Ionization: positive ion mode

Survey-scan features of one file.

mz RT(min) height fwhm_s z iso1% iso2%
839.788 1.75 4.8e5 9 - - -
802.348 1.75 3.4e5 3 - - -
800.555 1.77 8.8e6 9 - - -
822.672 1.77 6.3e6 9 - - -
808.736 1.77 2.1e6 9 - - -
813.275 1.77 8.2e5 9 - - -
827.571 1.77 7.1e5 9 - - -
811.717 1.77 6.1e5 9 1 72 -
802.594 1.77 4.4e5 8 - - -
842.594 1.77 4.1e5 9 - - -
824.684 1.78 1.3e7 9 - - -
825.558 1.78 3.5e6 9 - - -
831.732 1.78 3.2e6 9 - - -
831.610 1.78 7.5e5 9 - - -
815.575 1.78 4.8e5 9 1 70 -
822.753 1.79 2.0e7 9 - - -
824.765 1.79 9.4e6 9 - - -
841.719 1.79 5.0e6 9 - - -
811.674 1.79 4.4e6 9 1 74 -
802.557 1.79 1.7e6 9 - - -
807.649 1.79 1.1e6 9 - - -
829.723 1.80 1.7e7 9 - - -
845.661 1.80 4.9e6 9 1 63 -
838.778 1.80 1.1e6 9 - - -
818.675 1.80 5.6e5 9 - - -
805.712 1.80 4.9e5 9 - - -
809.585 1.81 2.6e7 9 1 56 -
825.694 1.81 2.6e7 9 - - -
813.684 1.81 2.1e7 9 - - -
800.680 1.81 6.8e6 9 - - -
817.710 1.81 4.4e6 9 - - -
814.630 1.81 4.0e6 9 - - -
832.738 1.81 3.3e6 9 1 46 -
807.570 1.81 2.8e6 9 - - -
812.272 1.81 2.3e6 9 - - -
811.757 1.81 7.4e5 9 - - -
805.632 1.81 5.7e5 9 - - -
847.282 1.81 4.3e5 8 - - -
816.515 1.81 3.9e5 6 - - -
847.757 1.82 2.4e7 9 - - -
821.663 1.82 1.1e7 9 - - -
815.698 1.82 9.8e6 9 - - -
843.682 1.82 5.3e6 9 1 56 -
834.591 1.82 1.5e6 9 - - -
831.687 1.82 1.4e6 9 - - -
818.639 1.82 6.7e5 7 - - -
834.708 1.82 6.0e5 9 - - -
828.584 1.82 4.5e5 3 - - -
823.509 1.82 3.6e5 5 - - -
844.737 1.84 2.5e7 9 1 57 -
842.724 1.84 7.3e6 9 - - -
813.620 1.84 3.7e6 9 - - -
841.666 1.84 3.1e6 9 - - -
819.649 1.84 2.4e6 9 - - -
806.722 1.84 1.3e6 9 1 58 -
830.679 1.84 6.3e5 9 - - -
806.640 1.84 5.3e5 9 - - -
826.698 1.85 1.5e7 9 - - -
847.678 1.85 1.3e7 9 - - -
823.755 1.85 1.1e7 9 - - -
824.555 1.85 6.6e6 9 - - -
816.651 1.85 1.8e6 9 - - -
836.611 1.85 1.6e6 9 - - -
862.788 1.90 8.0e6 9 - - -
895.758 1.90 6.4e6 9 - - -
889.763 1.90 5.2e6 9 - - -
896.292 1.90 1.7e6 9 - - -
873.772 1.91 7.9e7 9 - - -
876.799 1.91 6.4e7 9 - - -
888.678 1.91 8.8e6 9 - - -
888.468 1.91 4.5e6 9 - - -
863.710 1.91 3.0e6 9 - - -
854.804 1.91 1.4e6 9 - - -
853.664 1.91 1.3e6 8 - - -
877.724 1.92 1.0e8 9 1 59 -
855.739 1.92 8.1e7 9 - - -
881.755 1.92 5.2e7 9 - - -
851.788 1.92 4.2e7 9 - - -
866.724 1.92 9.5e6 9 - - -
886.743 1.92 8.7e6 9 - - -
861.779 1.92 4.5e6 9 - - -
869.741 1.93 4.2e7 9 - - -
893.699 1.93 3.4e7 9 - - -
891.701 1.93 2.6e7 9 - - -
869.696 1.93 2.0e7 9 - - -
895.709 1.93 1.5e7 9 - - -
894.753 1.93 1.2e7 9 - - -
863.670 1.93 9.7e6 9 - - -
859.759 1.93 5.3e6 9 - - -
861.734 1.93 2.1e6 9 - - -
853.724 1.94 9.5e7 9 - - -
872.718 1.94 9.3e6 9 - - -
864.801 1.94 5.6e6 9 - - -
897.779 1.94 5.1e6 9 - - -
897.682 1.94 2.2e6 9 - - -
860.646 1.94 1.6e6 9 - - -
868.687 1.96 1.7e7 9 - - -
883.766 1.96 1.6e7 9 1 45 -
866.672 1.96 9.8e6 9 - - -
871.675 1.96 6.4e6 9 - - -
882.670 1.96 3.4e6 9 - - -
885.656 1.96 2.8e6 9 - - -
880.826 1.96 2.3e6 9 - - -
890.777 1.96 2.0e6 6 - - -
850.700 1.97 3.8e7 9 - - -
852.790 1.97 1.5e7 9 - - -
884.730 1.97 9.6e6 9 1 75 -
899.710 1.97 2.0e6 9 - - -
891.336 1.97 1.1e6 6 - - -
872.768 1.98 1.4e8 9 - - -
851.708 1.98 1.1e8 9 1 60 -
850.783 1.98 7.0e7 9 - - -
879.739 1.98 6.8e7 9 1 54 -
870.753 1.98 6.7e7 9 - - -
875.708 1.98 6.0e7 9 1 59 -
865.682 1.98 2.0e7 9 - - -
857.748 1.98 1.7e7 9 1 78 -
887.672 1.98 1.4e7 9 - - -
870.701 1.98 1.0e7 9 - - -
881.679 1.98 7.8e6 9 - - -
861.656 1.98 5.8e6 9 - - -
863.791 1.98 4.3e6 9 - - -
877.639 1.98 2.6e6 9 - - -
877.654 1.98 2.1e6 7 - - -
862.742 1.98 2.0e6 9 - - -
859.718 1.98 1.1e6 9 - - -
874.782 1.99 7.7e7 9 - - -
854.728 1.99 5.5e7 9 - - -
873.693 1.99 5.4e7 9 1 62 -
882.760 1.99 3.1e7 9 - - -
897.728 1.99 7.5e6 9 1 42 -
896.717 1.99 6.5e6 9 - - -
857.697 1.99 3.3e6 9 1 66 -
865.804 1.99 2.9e6 9 - - -
890.816 1.99 2.5e6 9 - - -
886.662 1.99 1.8e6 9 - - -
867.680 2.00 3.3e7 9 - - -
898.785 2.00 1.0e7 9 1 22 -
880.662 2.00 1.9e6 9 - - -
915.703 2.05 1.7e7 9 1 59 -
917.722 2.05 1.5e7 9 - - -
933.708 2.05 1.0e7 9 - - -
935.723 2.05 8.2e6 9 - - -
903.819 2.05 7.3e6 9 - - -
932.700 2.05 7.2e6 9 - - -
908.776 2.05 5.9e6 9 - - -
929.759 2.05 5.0e6 9 - - -
914.773 2.05 4.2e6 9 1 43 -
904.750 2.06 1.9e7 9 - - -
900.723 2.06 1.5e7 9 - - -
923.678 2.06 1.1e7 9 - - -
906.763 2.06 1.0e7 9 - - -
910.700 2.06 7.5e6 9 - - -
920.732 2.06 6.7e6 9 - - -
904.663 2.06 4.4e6 9 - - -
927.657 2.06 3.5e6 9 1 81 -
941.712 2.06 2.9e6 9 - - -
938.653 2.06 2.9e6 9 - - -
905.833 2.06 2.2e6 9 1 64 -
942.738 2.06 2.2e6 9 - - -
940.672 2.06 1.8e6 9 - - -
901.645 2.06 1.2e6 9 1 61 -
946.873 2.06 5.2e5 8 - - -
900.798 2.07 1.7e7 9 - - -
919.653 2.07 5.5e6 9 - - -
914.821 2.07 1.4e6 9 - - -
921.447 2.07 1.3e6 9 1 54 -
938.818 2.07 8.7e5 9 - - -
934.716 2.09 5.3e6 9 - - -
932.784 2.09 2.5e6 9 1 56 -
928.828 2.09 1.0e6 9 - - -
927.820 2.09 9.1e5 9 - - -
931.840 2.09 4.8e5 8 - - -
922.663 2.10 7.8e6 9 - - -
940.722 2.10 1.4e6 9 - - -
937.655 2.11 4.7e6 9 - - -
945.665 2.11 3.9e6 9 - - -
937.743 2.11 3.7e6 9 - - -
912.675 2.11 2.9e6 9 - - -
913.768 2.11 2.0e6 9 - - -
912.723 2.11 1.6e6 9 - - -
927.711 2.11 1.5e6 5 - - -
941.838 2.11 1.4e6 9 - - -
945.866 2.11 7.6e5 8 - - -
934.795 2.11 7.4e5 9 1 75 106
936.643 2.12 1.4e6 9 - - -
909.382 2.12 1.1e6 9 1 52 -
925.807 2.12 1.1e6 9 - - -
915.824 2.12 1.0e6 8 - - -
937.810 2.12 8.4e5 9 - - -
931.562 2.12 5.1e5 7 - - -
934.873 2.12 4.2e5 4 - - -
907.771 2.13 1.1e7 9 - - -
906.680 2.13 1.1e7 9 - - -
926.694 2.13 5.2e6 9 - - -
947.679 2.13 5.0e6 9 1 48 -
920.656 2.13 3.4e6 9 - - -
943.644 2.13 3.4e6 9 - - -
943.739 2.13 2.6e6 9 1 81 -
926.815 2.13 1.6e6 9 - - -
907.693 2.15 1.7e7 9 - - -
926.742 2.15 7.1e6 9 - - -
949.691 2.15 1.8e6 9 - - -
903.741 2.16 2.5e7 9 - - -
901.726 2.16 2.1e7 9 1 76 -
929.677 2.16 7.0e6 9 1 53 -
914.697 2.16 5.8e6 9 - - -
936.734 2.16 4.3e6 9 - - -
924.736 2.16 2.0e6 9 - - -
942.847 2.16 1.6e6 9 1 46 -
946.764 2.16 1.5e6 9 1 47 -
909.447 2.16 1.5e6 9 - - -
919.851 2.16 1.2e6 9 1 49 -
905.677 2.17 2.1e7 9 - - -
905.757 2.17 2.1e7 9 - - -
925.684 2.17 1.0e7 9 - - -
928.757 2.17 6.3e6 9 - - -
921.736 2.17 6.3e6 9 - - -
911.669 2.17 4.3e6 9 - - -
945.747 2.17 2.2e6 9 - - -
959.805 2.21 1.5e5 10 - - -
952.802 2.22 2.8e5 10 - - -
998.702 2.22 1.4e5 7 - - -
951.520 2.22 9.0e4 10 - - -
984.785 2.23 5.2e5 10 - - -
956.785 2.23 4.8e5 10 - - -
973.779 2.23 2.0e5 9 - - -
992.703 2.23 1.5e5 3 - - -
950.903 2.23 1.4e5 10 - - -
993.732 2.24 3.8e5 10 - - -
985.698 2.24 2.8e5 9 1 77 -
970.651 2.25 3.1e5 10 - - -
996.668 2.25 3.1e5 10 - - -
982.840 2.25 2.3e5 10 - - -
983.778 2.25 1.7e5 10 - - -
968.578 2.25 1.7e5 9 - - -
993.459 2.25 1.5e5 9 - - -
959.884 2.25 1.2e5 10 - - -
964.534 2.25 1.1e5 9 - - -
979.560 2.25 9.1e4 10 - - -
952.637 2.26 2.7e5 10 - - -
957.792 2.26 2.7e5 10 - - -
990.739 2.26 2.2e5 9 - - -
974.791 2.26 2.0e5 10 - - -
967.631 2.26 1.5e5 7 1 82 -
950.593 2.26 1.4e5 9 - - -
991.564 2.26 1.3e5 10 - - -
996.598 2.26 1.2e5 10 - - -
995.738 2.26 1.2e5 4 - - -
973.583 2.26 9.9e4 6 - - -
983.278 2.26 7.7e4 5 - - -
969.801 2.28 3.3e5 10 - - -
967.794 2.28 1.3e5 7 - - -
976.924 2.28 1.2e5 10 - - -
981.833 2.29 2.1e5 10 - - -
987.926 2.29 1.8e5 10 - - -
983.842 2.29 1.2e5 10 1 88 -
972.771 2.30 3.2e5 10 - - -
979.817 2.30 2.5e5 10 - - -
992.735 2.30 2.2e5 10 - - -
960.810 2.30 1.8e5 9 - - -
957.621 2.31 2.0e5 7 - - -
986.651 2.31 1.8e5 10 - - -
985.509 2.31 1.4e5 6 - - -
967.854 2.32 2.9e5 9 - - -
958.799 2.32 2.8e5 10 - - -
958.678 2.34 7.9e5 10 - - -
988.677 2.34 3.3e5 5 - - -
978.731 2.35 4.4e5 10 - - -
954.818 2.35 3.5e5 10 - - -
951.813 2.35 2.6e5 10 - - -
986.756 2.35 2.3e5 10 - - -
990.563 2.35 2.1e5 10 - - -
998.684 2.35 1.8e5 4 - - -
1047.818 2.38 1.0e5 9 - - -
1002.733 2.40 1.6e5 9 - - -
1021.825 2.40 7.2e4 9 - - -
1027.658 2.40 6.9e4 9 1 52 -
1021.755 2.41 6.6e4 9 - - -
1010.548 2.41 5.9e4 9 1 58 -
1040.814 2.42 1.2e5 9 - - -
1002.507 2.42 1.1e5 9 1 33 -
1048.821 2.42 6.9e4 9 - - -
1022.766 2.43 5.4e5 9 - - -
1036.764 2.43 1.8e5 9 - - -
1030.677 2.43 7.1e4 9 1 59 -
1008.595 2.43 6.5e4 6 - - -
1012.724 2.43 5.9e4 9 - - -
1004.747 2.44 1.6e5 9 - - -
1027.558 2.44 1.4e5 9 - - -
1004.485 2.44 9.8e4 9 - - -
1025.715 2.44 8.4e4 9 - - -
1001.503 2.45 1.4e5 9 - - -
1021.678 2.45 8.2e4 9 1 61 -
1001.645 2.45 7.8e4 9 - - -
1034.756 2.45 6.7e4 6 - - -
1046.659 2.45 6.2e4 9 - - -
1005.680 2.47 1.9e5 9 - - -
1040.680 2.47 1.2e5 9 - - -
1007.704 2.47 1.2e5 9 - - -
1014.743 2.47 9.2e4 9 - - -
1032.799 2.47 6.4e4 9 - - -
1004.810 2.47 5.8e4 9 - - -
1016.827 2.47 5.7e4 9 - - -
1037.770 2.48 1.3e5 9 - - -
1012.812 2.48 1.1e5 9 - - -
1025.542 2.48 8.5e4 9 - - -
1020.746 2.48 7.2e4 9 - - -
1000.710 2.49 1.5e5 9 - - -
1014.676 2.49 1.2e5 9 - - -
1046.749 2.49 9.8e4 9 - - -
1037.544 2.49 9.6e4 9 - - -
1002.849 2.49 5.7e4 5 1 53 -
1006.771 2.50 3.0e5 9 1 58 -
1010.803 2.50 2.2e5 9 - - -
1001.724 2.50 1.9e5 9 - - -
1003.739 2.50 1.7e5 9 - - -
1003.665 2.50 1.3e5 9 1 64 -
1029.669 2.50 1.0e5 9 - - -
1026.786 2.50 9.2e4 9 - - -
1041.821 2.50 9.1e4 9 1 59 -
1000.786 2.51 4.9e5 9 - - -
1010.745 2.51 1.7e5 9 1 60 -
1005.761 2.51 1.4e5 9 - - -
1039.681 2.51 1.3e5 9 - - -
1019.733 2.51 8.0e4 9 - - -
1019.656 2.51 7.1e4 9 - - -
1008.736 2.51 5.9e4 9 - - -
1041.686 2.51 5.5e4 9 - - -
1074.847 2.63 6.2e4 9 - - -
1133.815 2.74 5.5e4 7 - - -
1116.855 2.78 8.6e4 7 - - -
1145.318 2.79 5.8e4 7 - - -
1142.825 2.79 5.8e4 6 - - -
1146.324 2.80 8.5e4 5 - - -
1145.382 2.84 1.4e5 9 - - -
1192.813 2.95 8.8e4 7 - - -
